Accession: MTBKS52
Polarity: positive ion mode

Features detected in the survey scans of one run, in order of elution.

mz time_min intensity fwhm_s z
617.579 17.34 3.5e1 3 -
528.553 17.34 2.4e1 6 -
509.489 17.34 1.6e1 6 -
567.571 17.34 3.7e1 11 -
675.650 17.34 3.2e1 5 -
537.519 17.34 2.1e1 3 -
250.184 17.34 1.9e1 5 -
495.470 17.34 1.2e1 4 -
508.483 17.35 2.5e1 3 -
685.638 17.35 2.5e1 5 -
355.288 17.35 2.1e1 6 -
743.745 17.35 8.5e0 4 -
552.555 17.36 5.5e1 19 -
621.610 17.36 4.7e1 4 -
630.594 17.36 4.2e1 6 -
742.690 17.36 2.5e1 6 -
102.094 17.36 2.1e1 4 -
529.459 17.36 1.6e1 5 -
543.475 17.36 1.3e1 3 -
729.701 17.36 1.1e1 4 -
578.579 17.37 5.6e1 4 -
706.699 17.37 4.8e1 7 -
550.545 17.37 4.6e1 10 -
633.612 17.37 3.7e1 6 -
103.958 17.37 2.3e1 7 -
659.626 17.38 3.9e1 3 -
523.496 17.38 2.6e1 14 -
525.524 17.38 2.3e1 8 -
419.330 17.38 2.1e1 5 -
129.994 17.38 1.9e1 6 -
567.559 17.39 3.7e1 3 -
629.584 17.39 3.1e1 3 -
689.658 17.39 2.8e1 5 -
573.508 17.39 2.4e1 5 -
679.689 17.39 3.2e1 8 -
560.532 17.39 2.8e1 6 -
669.613 17.39 2.5e1 3 -
517.445 17.39 8.1e0 5 -
510.497 17.40 3.1e1 7 -
721.717 17.40 2.2e1 3 -
